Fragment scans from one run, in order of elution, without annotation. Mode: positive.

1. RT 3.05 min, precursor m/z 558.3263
>15%: m/z 263.1244 264.1276 360.1825 361.1854
<15%: m/z 70.0296 126.0274 136.0497 171.1269 183.1279 195.0926

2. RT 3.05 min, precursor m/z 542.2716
>15%: m/z 70.0296 120.0527 129.0754 136.0498 169.1110 197.1088 215.1208 226.1376 263.1243 264.1276

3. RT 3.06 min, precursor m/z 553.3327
>15%: m/z 70.0296 200.1198 229.1377 263.1246 326.1967 327.1996 360.1826
<15%: m/z 183.1279 195.0931 230.1406

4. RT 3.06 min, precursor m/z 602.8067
>15%: m/z 116.0422 136.0496 155.0578 159.0895 183.1282 211.1256 217.1153 227.0853 279.1205 342.1750

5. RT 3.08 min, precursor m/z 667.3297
>15%: m/z 116.0420 167.0588 185.0713 217.1153 226.1377 227.0854 233.0785 245.1116 261.0756 537.2839

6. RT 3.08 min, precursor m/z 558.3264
>15%: m/z 206.0986 263.1246 264.1275 360.1824 361.1860
<15%: m/z 70.0297 171.1270 183.1281 195.0926 229.1377

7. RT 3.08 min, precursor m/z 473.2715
>15%: m/z 70.0296 120.0528 183.1283 217.1154 229.1374 230.1404 245.1124 263.1244
<15%: m/z 211.1249 376.2146

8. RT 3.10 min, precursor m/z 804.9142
>15%: m/z 263.1244 264.1277 389.1778 804.9137
<15%: m/z 129.0754 166.0635 226.1378 240.1184 588.3024 633.3116

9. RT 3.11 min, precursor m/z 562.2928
>15%: m/z 120.0529 226.1377 263.1245 264.1277 536.2849
<15%: m/z 70.0297 166.0635 217.1158 326.1608 373.2156

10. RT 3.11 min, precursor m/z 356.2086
>15%: m/z 84.0108 86.0635 129.0392 132.0755 197.1084
<15%: m/z 110.0410 120.0527 129.0758 169.1115 198.1107

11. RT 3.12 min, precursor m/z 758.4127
>15%: m/z 217.1154 227.0853 302.1590 344.1720 345.1749 588.3015
<15%: m/z 199.0880 245.1116 268.1512 589.3046

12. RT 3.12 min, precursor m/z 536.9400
>15%: m/z 70.0295 84.0476 129.0752 136.0497 169.1111 217.1152 226.1378 263.1244 264.1277 389.1779

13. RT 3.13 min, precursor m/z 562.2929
>15%: m/z 120.0527 226.1376 263.1242 264.1274 536.2842
<15%: m/z 70.0295 166.0633 217.1154 326.1603 373.2146

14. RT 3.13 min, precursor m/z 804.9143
>15%: m/z 263.1244 264.1275 389.1779 804.9131
<15%: m/z 129.0755 166.0637 226.1375 240.1178 326.1600 633.3116

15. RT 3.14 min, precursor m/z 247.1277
>15%: m/z 113.0058 120.0527 174.1059
<15%: m/z 72.0458 91.0221 103.0237 105.0396 117.0413 121.0560 156.0649

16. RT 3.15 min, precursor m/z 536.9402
>15%: m/z 70.0296 129.0755 169.1112 183.1281 211.1257 215.1205 226.1379 229.1378 263.1245 264.1279

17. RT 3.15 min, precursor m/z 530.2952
>15%: m/z 127.0595 155.0577 229.1376 230.1406
<15%: m/z 70.0296 120.0528 156.0608 183.1281 284.1258 302.1378

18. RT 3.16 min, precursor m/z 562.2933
>15%: m/z 120.0525 226.1378 263.1244 264.1277 536.2847
<15%: m/z 70.0296 166.0636 217.1156 326.1606 373.2140

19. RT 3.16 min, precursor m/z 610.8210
>15%: m/z 70.0296 217.1154 226.1379 245.1124 263.1245 264.1275 326.1603
<15%: m/z 166.0635 218.1183 389.2112

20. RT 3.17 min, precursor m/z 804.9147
>15%: m/z 263.1247 264.1280 389.1776 804.9131
<15%: m/z 70.0295 129.0755 166.0635 169.1116 226.1373 633.3130

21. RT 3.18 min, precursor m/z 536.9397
>15%: m/z 70.0296 129.0754 169.1110 183.1281 197.1080 211.1254 215.1205 226.1379 229.1376 263.1242

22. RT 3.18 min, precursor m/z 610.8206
>15%: m/z 70.0296 217.1154 226.1377 245.1124 263.1245 264.1279 326.1608
<15%: m/z 120.0529 166.0637 389.2115

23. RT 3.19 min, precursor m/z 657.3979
>15%: m/z 263.1247 360.1830 361.1860
<15%: m/z 169.1112 171.1271 195.0930 197.1086 199.1246 264.1279 459.2553

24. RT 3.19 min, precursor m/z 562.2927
>15%: m/z 70.0295 120.0531 226.1374 263.1243 264.1281
<15%: m/z 129.0753 169.1114 217.1157 326.1609 536.2849

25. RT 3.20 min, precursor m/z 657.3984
>15%: m/z 263.1246 360.1828 361.1858
<15%: m/z 169.1111 171.1269 195.0929 197.1086 199.1246 264.1278 459.2554

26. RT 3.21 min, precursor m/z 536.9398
>15%: m/z 70.0296 84.0474 129.0754 136.0497 169.1111 211.1255 215.1202 226.1378 263.1245 264.1273

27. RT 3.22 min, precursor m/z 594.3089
>15%: m/z 150.0336 181.0758 209.0733 226.1016 263.1245 278.1369 296.1484 434.1978 436.2496 544.2764

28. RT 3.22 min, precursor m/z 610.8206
>15%: m/z 70.0298 120.0529 183.1281 211.1251 217.1156 226.1374 245.1115 263.1243 286.1631 341.1719

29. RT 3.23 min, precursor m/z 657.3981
>15%: m/z 263.1245 360.1826 361.1859
<15%: m/z 169.1110 171.1270 195.0928 197.1086 199.1246 264.1279 459.2547

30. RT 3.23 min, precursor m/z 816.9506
>15%: m/z 266.0993 351.1934 352.1967 379.1895 450.2662 478.2617 816.9501
<15%: m/z 183.1284 380.1931 479.2648

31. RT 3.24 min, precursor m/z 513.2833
>15%: m/z 70.0294 120.0529 171.1267 217.1152 245.0981 342.1708 455.2608 472.2878
<15%: m/z 246.1014 427.2645

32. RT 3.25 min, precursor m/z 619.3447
>15%: m/z 120.0527 189.0666 233.1481 261.1451 318.1701 319.1728 403.2629 477.9851 540.0039 558.0146

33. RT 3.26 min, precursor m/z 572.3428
>15%: m/z 70.0295 169.1110 197.1086 211.1253 217.1153 245.1123 263.1246 376.2147 473.2713 474.2742

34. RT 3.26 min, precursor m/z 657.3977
>15%: m/z 263.1245 360.1826 361.1861
<15%: m/z 70.0296 169.1110 171.1269 197.1086 199.1246 264.1276 459.2544

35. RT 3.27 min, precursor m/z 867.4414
>15%: m/z 230.0965 426.1714 427.1743 525.2433 526.2466
<15%: m/z 263.1240 297.1071 298.1073 497.2475 638.3304

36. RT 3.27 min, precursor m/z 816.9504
>15%: m/z 263.1246 351.1935 360.1825 361.1863 362.1878 379.1896 453.2836 478.2617 813.4809 816.9507

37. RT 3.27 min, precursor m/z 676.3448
>15%: m/z 263.1244 264.1277 376.1612
<15%: m/z 70.0296 120.0528 166.0636 181.0758 217.1155 226.1377 676.3424

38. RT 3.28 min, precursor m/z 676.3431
>15%: m/z 226.1378 263.1246 264.1275 376.1610
<15%: m/z 70.0295 104.0227 120.0527 166.0636 217.1155 676.3424

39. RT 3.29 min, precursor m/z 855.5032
>15%: m/z 263.1247 298.1640 360.1829 361.1862 397.2376 496.3097 855.5026
<15%: m/z 398.2404 468.3136 497.3127

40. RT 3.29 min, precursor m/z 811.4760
>15%: m/z 263.1248 353.2091 360.1830 361.1861 452.2817
<15%: m/z 155.0575 254.1348 325.2130 424.2860 811.4747

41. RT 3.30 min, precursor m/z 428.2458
>15%: m/z 70.0296 169.1109 171.0907 197.1086 199.0883 263.1243 296.1844 298.1639 360.1830 397.2372

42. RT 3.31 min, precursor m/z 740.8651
>15%: m/z 217.1156 233.0785 263.1244 264.1277
<15%: m/z 185.0711 226.1377 245.1126 351.1934 610.8204 714.3851

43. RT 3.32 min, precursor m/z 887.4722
>15%: m/z 337.2137 365.2101 480.2782 887.4719
<15%: m/z 183.1283 261.1087 366.2133 481.2810 627.3504 772.4064

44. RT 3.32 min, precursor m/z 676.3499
>15%: m/z 120.0529 189.0664 263.1245 273.1458 347.1986 375.1949 460.2871 461.2897 488.2829 489.2860

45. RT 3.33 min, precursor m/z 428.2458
>15%: m/z 70.0296 169.1113 171.0903 197.1088 199.0881 263.1244 296.1846 298.1638 360.1826 397.2370

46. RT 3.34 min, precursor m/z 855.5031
>15%: m/z 263.1247 298.1641 360.1830 361.1859 397.2375 496.3094
<15%: m/z 296.1847 398.2405 497.3123 855.5013

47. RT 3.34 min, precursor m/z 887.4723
>15%: m/z 337.2137 365.2100 480.2779 887.4718
<15%: m/z 183.1282 261.1086 366.2132 481.2803 627.3506 772.4064

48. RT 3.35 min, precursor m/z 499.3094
>15%: m/z 70.0297 86.0635 183.1287 231.1528 239.1342 265.1515 313.6804 314.1817 327.6788 328.1799

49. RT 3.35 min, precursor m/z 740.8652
>15%: m/z 217.1154 226.1376 263.1244 264.1273
<15%: m/z 70.0297 166.0637 233.0784 245.1119 351.1938 714.3846

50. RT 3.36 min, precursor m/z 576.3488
>15%: m/z 86.0637 183.1281 211.1255 231.1534 390.7221 391.2234 404.7196 405.2211 447.2656 461.2646

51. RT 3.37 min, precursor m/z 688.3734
>15%: m/z 116.0422 169.1111 197.1087 338.1247 409.2017 437.1975 438.2010 550.2852
<15%: m/z 410.2050 568.3328

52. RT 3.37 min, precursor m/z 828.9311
>15%: m/z 226.1014 244.1134 341.1721 342.1750 434.1978 673.3391
<15%: m/z 526.2666 644.3411 645.3438 674.3425

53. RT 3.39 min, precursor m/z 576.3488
>15%: m/z 86.0636 183.1282 211.1257 231.1531 390.7219 391.2231 404.7198 405.2211 447.2657 461.2645

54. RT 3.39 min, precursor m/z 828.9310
>15%: m/z 226.1013 244.1133 341.1720 342.1747 434.1976 673.3390
<15%: m/z 526.2672 644.3411 645.3444 674.3424

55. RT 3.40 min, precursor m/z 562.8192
>15%: m/z 70.0296 120.0528 171.1269 199.1248 227.0850 245.0981 342.1710 344.1720 455.2610 472.2882

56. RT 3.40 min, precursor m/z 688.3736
>15%: m/z 70.0295 136.0502 169.1111 183.1275 197.1085 229.1368 263.1240 338.1245 409.2014 437.1975

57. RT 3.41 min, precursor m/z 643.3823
>15%: m/z 127.0596 155.0576 183.1282 211.1255 263.1244 284.1259 342.2290 343.2317 360.1827
<15%: m/z 245.1703

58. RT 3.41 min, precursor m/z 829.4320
>15%: m/z 226.1015 244.1133 341.1721 342.1747 434.1978 673.3392
<15%: m/z 526.2676 644.3410 645.3442 674.3422

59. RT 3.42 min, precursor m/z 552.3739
>15%: m/z 70.0294 183.1282 211.1255 229.1375
<15%: m/z 86.0636 181.0761 212.1286 230.1407 244.1136 324.2178

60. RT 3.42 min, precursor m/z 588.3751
>15%: m/z 70.0297 86.0634 120.0528 183.1283 211.1256 217.1156 245.1125 263.1247 324.2170 358.2035

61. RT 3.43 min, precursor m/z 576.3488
>15%: m/z 70.0294 86.0637 183.1284 229.1375 231.1526 263.1232 360.1803 390.7224 404.7200 405.2215

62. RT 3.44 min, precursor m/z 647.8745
>15%: m/z 263.1247 360.1832 361.1859
<15%: m/z 70.0296 183.1281 211.1259 264.1279 440.2455 523.2852 541.2966

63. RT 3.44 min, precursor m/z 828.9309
>15%: m/z 226.1013 244.1135 341.1722 342.1750 434.1982 673.3395
<15%: m/z 526.2668 644.3414 645.3442 674.3422

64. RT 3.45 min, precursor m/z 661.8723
>15%: m/z 245.0974 397.2380 496.3097 583.3227
<15%: m/z 246.1007 298.1642 342.1718 360.1830 455.2603 584.3265

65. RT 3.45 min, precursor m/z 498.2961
>15%: m/z 116.0421 120.0529 171.1268 199.1245 217.1152 227.0858 245.1128 342.1719 427.2645 455.2606

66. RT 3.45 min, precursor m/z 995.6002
>15%: m/z 455.2609 583.3239 601.3348 698.3899 699.3918 752.4753 880.5352 995.5985
<15%: m/z 342.1718 700.3967

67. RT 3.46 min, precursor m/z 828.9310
>15%: m/z 226.1014 244.1133 341.1722 342.1745 434.1978 673.3394
<15%: m/z 526.2667 644.3402 645.3439 674.3421

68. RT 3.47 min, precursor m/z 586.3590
>15%: m/z 183.1281 211.1254 263.1243 264.1271
<15%: m/z 70.0296 86.0635 212.1288 324.2173 376.2147 586.3588

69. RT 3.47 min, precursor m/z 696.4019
>15%: m/z 263.1244 360.1827 361.1859
<15%: m/z 70.0297 195.0928 197.1083 199.1241 264.1273 362.1884 638.3502

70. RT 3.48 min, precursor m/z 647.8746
>15%: m/z 263.1246 360.1825 361.1856
<15%: m/z 70.0292 183.1281 211.1256 229.1374 264.1280 523.2849 541.2967

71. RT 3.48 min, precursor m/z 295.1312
>15%: m/z 120.0528 222.1101
<15%: m/z 91.0217 103.0237 113.0054 121.0567 130.0381 131.0448 205.0818 267.1319

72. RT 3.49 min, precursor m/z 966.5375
>15%: m/z 263.1246 360.1831 361.1861 409.2019 508.2739
<15%: m/z 381.2056 410.2051 480.2784 509.2770 607.3451

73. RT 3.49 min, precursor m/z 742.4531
>15%: m/z 155.0577 183.1284 211.1258 231.1537 324.2177 399.1959 441.3019 512.2843 625.3715 742.4526

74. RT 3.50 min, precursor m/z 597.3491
>15%: m/z 86.0635 116.0423 226.1014 227.0856 297.1749 298.1646 342.1711 397.2373 455.2614 496.3094

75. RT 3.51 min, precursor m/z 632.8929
>15%: m/z 86.0633 183.1282 211.1248 231.1538 404.7194 447.2677 461.2641 461.7655 517.8087 518.3094

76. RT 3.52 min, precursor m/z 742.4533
>15%: m/z 155.0576 183.1283 211.1257 231.1534 324.2176 399.1956 441.3019 512.2836 625.3712 742.4524

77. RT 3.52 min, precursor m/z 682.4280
>15%: m/z 86.0637 183.1282 185.1441 211.1258 229.1377 231.1533 441.3015 510.7999 511.3012 567.3430

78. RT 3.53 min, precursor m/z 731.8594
>15%: m/z 217.1154 226.1378 263.1244 264.1274 714.3839
<15%: m/z 70.0295 166.0635 326.1609 340.1224 715.3873

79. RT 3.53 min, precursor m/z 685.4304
>15%: m/z 86.0637 183.1283 185.1440 211.1257 213.1414 231.1532 245.1125 441.3011 510.7993 511.3021

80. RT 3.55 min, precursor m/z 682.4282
>15%: m/z 86.0636 183.1283 185.1438 211.1254 229.1376 231.1534 441.3018 510.7994 511.3010 567.3423

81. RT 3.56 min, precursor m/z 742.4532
>15%: m/z 155.0577 169.1112 183.1280 189.0666 211.1254 229.1372 231.1533 324.2176 441.3009 742.4526

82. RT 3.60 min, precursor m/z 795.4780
>15%: m/z 86.0635 183.1279 189.0665 211.1257 231.1536 280.1523 326.1602 393.2422 441.3019 795.4773

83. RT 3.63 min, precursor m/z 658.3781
>15%: m/z 245.0977 342.1716 455.2602 583.3233
<15%: m/z 70.0298 120.0525 246.1012 427.2647 472.2874 584.3265

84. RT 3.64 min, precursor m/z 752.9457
>15%: m/z 263.1245 360.1828 361.1860
<15%: m/z 195.0927 211.1255 264.1275 362.1881 459.2552 638.3522 751.4381

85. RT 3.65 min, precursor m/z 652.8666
>15%: m/z 116.0418 169.1111 310.1284 342.1716 381.2054 409.2015 455.2605 508.2733 583.3231 584.3262

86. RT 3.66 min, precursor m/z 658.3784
>15%: m/z 245.0982 342.1716 455.2609 583.3231
<15%: m/z 70.0297 120.0525 211.1254 246.1013 427.2643 584.3267

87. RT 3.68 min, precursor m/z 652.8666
>15%: m/z 116.0420 169.1112 245.1025 310.1278 342.1708 381.2049 409.2018 455.2610 508.2725 583.3228

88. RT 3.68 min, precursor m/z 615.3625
>15%: m/z 70.0295 116.0421 120.0526 217.1154 227.0854 245.1125 342.1715 427.2652 455.2602 583.3231

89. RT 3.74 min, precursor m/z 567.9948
>15%: m/z 70.0297 86.0635 169.1113 183.1283 197.1089 231.1534 338.1250 409.2017 437.1977 510.7987

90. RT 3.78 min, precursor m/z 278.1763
>15%: m/z 91.0220 105.0396 117.0415 155.0615 179.0634 191.0651 203.0663 205.0812 218.0906 233.1154

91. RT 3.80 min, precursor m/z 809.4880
>15%: m/z 473.2717 474.2750
<15%: m/z 245.1127 342.1715 360.1831 376.2148 475.2769 572.3439 638.3514 751.4388

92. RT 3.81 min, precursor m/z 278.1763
>15%: m/z 91.0220 105.0398 117.0413 155.0615 179.0632 191.0649 204.0731 205.0818 218.0904 233.1150

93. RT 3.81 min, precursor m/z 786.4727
>15%: m/z 70.0294 86.0633 183.1280 211.1252 231.1526 393.2407 421.2379 441.3014 478.2624 566.3163

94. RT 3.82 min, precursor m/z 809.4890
>15%: m/z 473.2714 474.2747
<15%: m/z 245.1123 342.1711 360.1832 376.2152 475.2771 572.3435 638.3505 751.4361

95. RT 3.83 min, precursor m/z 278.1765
>15%: m/z 91.0221 105.0397 117.0416 155.0614 178.0558 179.0636 191.0648 205.0810 218.0906 233.1156

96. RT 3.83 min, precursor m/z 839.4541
>15%: m/z 169.1110 227.0856 381.2050 409.2008 480.2772 489.2339 508.2732 509.2775 583.3226 607.3441

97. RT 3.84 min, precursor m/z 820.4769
>15%: m/z 183.1277 189.0661 211.1251 360.1815 473.2710 474.2747 763.9369 764.4371 764.9377 820.4769

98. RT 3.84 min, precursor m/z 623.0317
>15%: m/z 189.0661 393.9626 455.9815 475.9899 477.9850 540.0037 558.0148 623.0312
<15%: m/z 413.9696 415.9652

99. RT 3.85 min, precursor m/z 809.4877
>15%: m/z 473.2712 474.2745
<15%: m/z 120.0525 245.1123 279.1564 342.1713 360.1827 376.2155 475.2780 751.4385

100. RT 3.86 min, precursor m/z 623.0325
>15%: m/z 189.0663 393.9626 413.9707 455.9825 475.9890 477.9852 540.0034 558.0149 623.0313
<15%: m/z 415.9658

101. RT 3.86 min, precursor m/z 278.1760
>15%: m/z 91.0226 105.0398 117.0407 155.0613 179.0631 191.0648 204.0729 205.0817 218.0897 233.1158

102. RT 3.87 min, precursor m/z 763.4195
>15%: m/z 189.0663 360.1828
<15%: m/z 70.0296 86.0273 86.0631 120.0531 171.0536 188.0824 190.0693 263.1226

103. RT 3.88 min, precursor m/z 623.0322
>15%: m/z 393.9638 455.9817 475.9896 477.9852 540.0037 558.0153 623.0312
<15%: m/z 331.9428 413.9697 415.9666

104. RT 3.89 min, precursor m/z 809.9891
>15%: m/z 360.1828 473.2709 474.2737
<15%: m/z 183.1275 189.0651 211.1260 263.1236 279.1565 342.1717 376.2153

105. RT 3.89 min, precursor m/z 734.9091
>15%: m/z 86.0635 189.0665
<15%: m/z 86.0269 120.0525 129.0745 171.0531 190.0702 231.1527 263.1231 680.3989

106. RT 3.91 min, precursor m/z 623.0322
>15%: m/z 393.9633 413.9701 455.9818 475.9897 477.9850 540.0040 558.0151 623.0317
<15%: m/z 331.9433 415.9658

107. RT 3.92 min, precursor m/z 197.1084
>15%: m/z 70.0297 98.0291 98.9450 100.0449 124.0850 153.0433 154.0501 169.1104 197.1086
<15%: m/z 141.1127

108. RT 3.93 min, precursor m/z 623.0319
>15%: m/z 393.9637 413.9709 455.9827 475.9897 477.9848 540.0035 558.0143 623.0316
<15%: m/z 189.0664 415.9651

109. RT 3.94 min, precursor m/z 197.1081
>15%: m/z 70.0298 98.0290 116.9574 124.0841 154.0492 169.1113 197.1084
<15%: m/z 72.0463 141.1117 155.0543

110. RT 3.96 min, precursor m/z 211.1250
>15%: m/z 70.0299 86.0637 98.0284 114.0623 138.1008 154.0495 155.1304 183.1272 211.1245
<15%: m/z 153.0415

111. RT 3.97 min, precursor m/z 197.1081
>15%: m/z 70.0294 72.0446 98.0287 98.9437 124.0847 154.0490 169.1110 197.1086
<15%: m/z 141.1125 153.0404

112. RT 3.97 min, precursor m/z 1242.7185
>15%: m/z 488.2469 573.3383 601.3340 789.4177 790.4172 884.5276 1054.6353 1055.6361 1242.7198
<15%: m/z 602.3403

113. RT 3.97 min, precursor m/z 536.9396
>15%: m/z 70.0293 84.0473 120.0523 129.0752 136.0493 169.1111 197.1098 217.1165 226.1371 263.1243

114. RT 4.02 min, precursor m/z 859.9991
>15%: m/z 473.2714 474.2743
<15%: m/z 70.0297 263.1252 342.1728 360.1838 376.2146 409.2377 475.2792 638.3515

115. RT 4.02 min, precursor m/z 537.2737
>15%: m/z 70.0288 84.0473 120.0524 129.0752 136.0484 169.1111 217.1146 226.1368 263.1241 535.3196

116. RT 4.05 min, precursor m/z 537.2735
>15%: m/z 70.0297 120.0525 129.0748 136.0495 169.1106 197.1109 226.1367 263.1238 264.1270 535.3224

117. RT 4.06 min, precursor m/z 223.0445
>15%: m/z 190.9800 207.0129 208.9922
<15%: m/z 130.9751 148.9889 169.0138 189.0006 191.9799 209.9950 210.9919

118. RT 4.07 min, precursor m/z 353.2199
>15%: m/z 185.1114 203.0869 259.1533 351.2021 353.2199
<15%: m/z 110.0411 157.0766 193.0756 260.1592 270.1720

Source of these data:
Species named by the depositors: Skin microbe isolates
MS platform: impact HD
Material: culture extract of skin isolate
Setting: human skin isolate
Extract: SPE HLB, 100% MeOH elution
Medium: TSB
Title: Human Skin Microbiome Isolates
Tags: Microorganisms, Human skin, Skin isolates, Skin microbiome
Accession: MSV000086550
